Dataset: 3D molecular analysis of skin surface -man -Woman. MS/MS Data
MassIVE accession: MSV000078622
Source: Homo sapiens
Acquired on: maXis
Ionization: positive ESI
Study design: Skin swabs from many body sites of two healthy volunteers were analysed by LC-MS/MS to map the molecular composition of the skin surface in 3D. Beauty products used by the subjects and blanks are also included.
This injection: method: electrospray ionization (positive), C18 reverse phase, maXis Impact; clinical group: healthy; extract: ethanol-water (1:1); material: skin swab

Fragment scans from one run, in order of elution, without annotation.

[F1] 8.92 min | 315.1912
	313.330 29%
	313.208 100%
	308.310 31%
	297.172 28%
	294.977 34%
	276.870 35%
	273.832 31%
	251.872 40%
	247.023 30%
	244.042 26%
	145.078 36%
	132.963 33%
	120.962 33%
	107.968 36%

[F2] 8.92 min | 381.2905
	381.296 100%
	379.348 17%
	379.197 15%
	379.124 29%
	344.130 21%
	339.161 18%
	315.002 19%
	299.037 16%
	271.037 22%
	258.190 17%
	245.116 13%
	243.946 22%
	207.083 18%
	98.986 23%

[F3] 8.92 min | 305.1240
	303.164 61%
	303.139 100%
	303.107 52%
	278.856 26%
	278.827 94%
	264.133 53%
	231.088 58%
	213.242 60%
	174.153 76%
	137.123 82%
	132.995 42%
	121.056 35%
	96.039 90%

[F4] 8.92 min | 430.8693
	429.275 51%
	428.321 27%
	425.381 26%
	382.934 29%
	362.972 35%
	362.927 95%
	362.081 28%
	357.205 33%
	327.269 38%
	310.277 30%
	258.187 26%
	226.953 100%
	176.142 26%
	158.960 28%

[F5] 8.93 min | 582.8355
	571.574 90%
	561.004 100%
	537.607 76%
	516.013 76%
	451.009 83%
	450.981 98%
	448.958 78%
	373.457 97%
	314.998 78%
	298.910 83%
	241.998 83%
	226.957 91%
	160.967 81%
	135.007 95%

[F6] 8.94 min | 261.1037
	259.146 75%
	259.083 54%
	246.267 100%
	242.893 22%
	234.863 71%
	218.025 49%
	205.086 42%
	188.060 42%
	187.060 69%
	135.001 75%

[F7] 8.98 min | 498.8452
	497.231 31%
	463.285 23%
	431.912 28%
	430.913 41%
	362.927 100%
	349.162 24%
	329.151 30%
	312.796 24%
	278.870 24%
	270.978 25%
	226.955 38%
	158.964 64%
	132.988 24%
	123.125 32%

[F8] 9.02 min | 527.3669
	525.427 16%
	525.289 100%
	512.832 22%
	467.126 18%
	463.349 28%
	463.195 23%
	438.904 20%
	408.435 19%
	322.159 16%
	320.860 15%
	232.196 31%
	226.949 35%
	167.040 23%
	158.964 20%

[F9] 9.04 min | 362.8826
	361.146 24%
	361.117 8%
	360.206 6%
	297.896 19%
	295.220 19%
	294.940 23%
	226.951 100%
	158.967 39%
	133.825 7%
	90.990 17%

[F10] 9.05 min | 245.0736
	243.188 77%
	243.148 100%
	243.083 71%
	227.127 79%
	193.859 44%
	175.954 67%
	135.064 88%
	114.094 81%

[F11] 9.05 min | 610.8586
	608.182 33%
	554.402 35%
	542.934 35%
	490.776 33%
	488.821 43%
	474.935 100%
	405.413 38%
	404.908 32%
	336.831 33%
	282.006 40%
	270.980 76%
	226.954 58%
	169.052 32%
	126.061 33%

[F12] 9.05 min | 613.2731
	530.956 25%
	475.937 20%
	474.936 20%
	446.949 22%
	410.086 21%
	368.784 26%
	338.966 24%
	338.012 25%
	335.197 23%
	274.188 27%
	270.980 100%
	265.973 22%
	215.182 29%
	135.002 71%

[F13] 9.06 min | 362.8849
	361.249 32%
	361.159 22%
	361.118 21%
	227.112 17%
	226.952 100%
	158.963 35%
	130.002 3%

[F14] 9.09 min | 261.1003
	259.166 73%
	259.118 47%
	193.142 67%
	180.219 69%
	134.136 59%
	129.992 100%
	94.913 55%

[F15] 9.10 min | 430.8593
	429.313 15%
	429.215 18%
	428.383 19%
	428.226 14%
	417.273 17%
	362.925 12%
	340.900 14%
	284.169 12%
	265.798 13%
	260.029 17%
	228.957 18%
	226.952 100%
	216.933 13%
	143.086 16%

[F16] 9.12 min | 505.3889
	465.184 75%
	460.876 76%
	438.237 76%
	436.751 93%
	371.077 78%
	315.009 84%
	313.305 80%
	261.130 73%
	255.263 73%
	255.177 82%
	226.952 96%
	175.137 87%
	135.008 93%
	127.151 100%

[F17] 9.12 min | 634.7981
	632.447 67%
	632.344 46%
	632.120 45%
	631.463 36%
	566.287 45%
	542.963 41%
	498.904 62%
	430.916 76%
	365.380 35%
	362.932 58%
	315.014 42%
	287.145 36%
	226.954 100%
	158.963 40%

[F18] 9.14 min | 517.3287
	515.354 71%
	514.298 48%
	514.239 56%
	503.452 51%
	459.314 46%
	381.313 63%
	361.677 46%
	341.059 53%
	315.008 47%
	244.979 49%
	233.119 54%
	226.952 100%
	139.052 54%
	136.012 51%

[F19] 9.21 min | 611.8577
	610.318 49%
	609.340 44%
	586.650 44%
	563.880 53%
	518.390 48%
	484.068 45%
	474.939 51%
	429.880 41%
	406.952 100%
	390.134 42%
	252.888 41%
	239.759 55%
	226.952 51%
	135.006 54%

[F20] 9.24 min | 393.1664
	326.093 52%
	309.993 40%
	307.884 78%
	303.050 100%
	270.982 48%
	265.951 76%
	226.950 54%
	210.950 63%
	207.960 64%
	195.807 69%
	170.970 9%
	161.150 40%
	158.964 52%
	106.062 9%

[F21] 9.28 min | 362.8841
	361.145 23%
	361.045 12%
	347.290 13%
	345.121 9%
	324.091 11%
	305.167 11%
	294.936 9%
	292.964 14%
	227.956 9%
	226.952 100%
	223.094 17%
	221.228 10%
	158.967 11%
	149.019 12%

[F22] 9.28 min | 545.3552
	543.692 19%
	543.316 20%
	526.495 18%
	475.017 21%
	474.943 30%
	338.966 28%
	273.006 17%
	271.991 18%
	270.980 100%
	260.954 25%
	233.119 17%
	226.974 17%
	217.115 18%
	135.005 37%

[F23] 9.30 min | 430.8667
	429.316 21%
	429.243 19%
	428.307 11%
	365.079 13%
	298.030 11%
	292.920 11%
	228.969 14%
	226.953 100%
	192.916 12%
	158.968 23%
	152.024 14%
	93.060 13%
	90.985 11%
	86.036 14%

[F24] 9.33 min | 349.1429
	347.254 100%
	347.156 66%
	311.125 54%
	277.967 17%
	245.861 100%
	174.939 91%

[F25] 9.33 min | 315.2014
	313.365 67%
	313.251 70%
	313.213 80%
	277.811 54%
	268.778 58%
	268.259 100%
	240.215 58%
	230.003 54%
	209.867 58%
	186.127 58%
	179.005 57%
	166.003 54%
	163.001 57%
	82.979 70%

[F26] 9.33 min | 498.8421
	497.313 11%
	497.276 14%
	497.245 11%
	496.829 13%
	496.265 12%
	459.953 12%
	455.313 11%
	433.207 17%
	362.927 32%
	331.070 13%
	298.965 12%
	243.039 15%
	226.952 100%
	159.977 16%

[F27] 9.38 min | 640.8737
	638.399 45%
	638.088 36%
	637.399 39%
	637.303 42%
	617.397 38%
	607.906 38%
	603.747 51%
	570.210 35%
	369.916 39%
	314.997 37%
	283.261 100%
	277.181 39%
	233.125 43%
	226.946 73%

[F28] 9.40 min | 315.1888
	313.201 57%
	310.771 67%
	284.135 76%
	278.817 56%
	269.143 76%
	245.060 65%
	245.007 70%
	244.076 100%
	231.206 96%
	187.136 48%
	184.886 78%
	175.045 74%
	165.068 61%
	158.864 48%

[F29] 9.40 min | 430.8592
	429.258 17%
	428.467 18%
	428.222 17%
	418.327 15%
	311.315 18%
	311.290 15%
	304.972 16%
	296.911 18%
	294.939 18%
	252.881 14%
	226.953 100%
	184.897 17%
	172.945 17%
	158.964 23%

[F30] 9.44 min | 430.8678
	429.308 15%
	429.277 7%
	428.725 10%
	428.218 11%
	389.988 8%
	362.934 9%
	295.093 9%
	294.940 12%
	274.142 10%
	226.953 100%
	158.964 7%
	157.985 9%
	155.035 8%
	130.954 8%

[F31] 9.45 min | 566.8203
	564.933 21%
	564.418 19%
	563.420 24%
	529.316 19%
	430.910 39%
	362.925 100%
	332.205 24%
	294.949 36%
	249.085 22%
	226.955 76%
	158.965 32%
	156.993 19%
	132.102 18%
	120.990 17%

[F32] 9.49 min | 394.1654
	392.158 100%
	391.203 85%
	349.113 77%
	337.265 85%
	329.219 52%
	324.825 52%
	323.958 77%
	311.192 88%
	291.967 58%
	255.982 71%
	249.148 58%
	245.234 69%
	206.076 92%
	154.013 75%

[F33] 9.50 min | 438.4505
	419.231 51%
	406.226 78%
	381.289 64%
	372.746 49%
	371.088 71%
	369.101 100%
	362.809 89%
	335.189 71%
	301.220 76%
	300.995 76%
	295.063 58%
	276.092 69%
	272.805 65%
	242.298 78%

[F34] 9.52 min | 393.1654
	387.708 77%
	375.413 77%
	351.191 46%
	327.229 83%
	287.118 85%
	280.981 77%
	265.970 94%
	259.096 71%
	241.193 100%
	226.956 54%
	222.226 63%
	222.152 63%
	217.103 69%
	209.049 81%

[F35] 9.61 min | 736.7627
	733.518 33%
	733.079 36%
	700.029 33%
	699.037 61%
	601.451 33%
	518.979 34%
	381.297 31%
	310.891 32%
	270.973 55%
	226.970 32%
	226.949 100%
	216.925 30%
	158.967 32%
	120.988 32%

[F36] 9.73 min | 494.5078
	491.125 35%
	486.053 38%
	445.958 46%
	435.181 41%
	424.853 36%
	423.242 38%
	362.924 46%
	359.266 34%
	357.144 41%
	294.940 55%
	292.961 48%
	272.323 42%
	226.950 100%
	203.091 39%

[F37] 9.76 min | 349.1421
	347.137 100%
	346.148 56%
	333.156 72%
	329.718 68%
	308.265 52%
	302.828 76%
	281.939 52%
	281.001 55%
	280.891 55%
	265.957 69%
	218.175 48%
	160.144 70%
	160.134 62%
	130.083 70%

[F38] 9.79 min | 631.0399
	498.940 33%
	495.829 33%
	432.223 30%
	430.913 72%
	425.100 35%
	423.313 35%
	383.781 34%
	362.932 86%
	347.228 31%
	316.248 34%
	315.834 37%
	294.952 33%
	226.953 100%
	135.011 38%

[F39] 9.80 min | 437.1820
	435.273 64%
	435.229 100%
	434.298 69%
	434.240 86%
	429.687 57%
	405.221 67%
	351.144 50%
	343.316 67%
	304.167 64%
	300.995 52%
	291.152 50%
	284.972 69%
	242.305 79%
	208.791 48%

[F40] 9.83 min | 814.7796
	813.017 50%
	784.947 46%
	751.377 46%
	728.050 47%
	679.897 80%
	678.909 50%
	676.904 45%
	636.897 46%
	545.354 44%
	430.920 73%
	338.960 51%
	270.981 100%
	265.967 47%
	226.954 57%

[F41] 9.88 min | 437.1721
	435.264 87%
	435.093 74%
	373.061 34%
	372.170 64%
	369.208 70%
	369.006 70%
	367.074 68%
	308.327 45%
	305.166 100%
	299.137 34%
	297.203 36%
	291.984 51%
	270.971 98%
	185.043 77%

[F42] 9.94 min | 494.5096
	473.564 41%
	463.023 40%
	393.157 40%
	362.930 47%
	358.041 42%
	357.138 40%
	332.872 47%
	315.009 43%
	288.914 43%
	270.984 43%
	268.308 100%
	242.295 42%
	226.953 84%
	135.001 51%

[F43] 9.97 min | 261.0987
	259.112 66%
	259.072 98%
	232.126 54%
	224.836 73%
	219.190 57%
	118.994 100%
	109.068 66%

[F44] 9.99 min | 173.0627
	171.147 20%
	171.063 57%
	160.113 100%
	148.978 21%
	146.097 51%
	140.988 45%
	107.966 20%

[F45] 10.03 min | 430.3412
	428.655 21%
	428.374 25%
	428.263 19%
	427.337 25%
	427.308 25%
	387.144 23%
	385.958 15%
	365.870 20%
	311.291 27%
	309.272 18%
	297.268 18%
	268.266 19%
	247.095 16%
	226.951 100%

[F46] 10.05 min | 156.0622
	132.984 33%
	110.074 100%
	94.051 12%

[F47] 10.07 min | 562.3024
	560.430 64%
	560.026 66%
	559.682 100%
	559.380 98%
	558.884 73%
	526.335 70%
	514.988 63%
	430.910 67%
	362.931 64%
	357.165 69%
	288.020 63%
	265.960 67%
	226.950 60%
	145.960 63%

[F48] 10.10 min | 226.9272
	212.095 60%
	186.114 77%
	183.097 37%
	170.094 46%
	169.798 53%
	169.081 47%
	158.989 53%
	158.965 100%
	157.081 40%
	144.971 47%
	143.079 62%
	120.018 51%
	114.956 51%
	90.979 81%
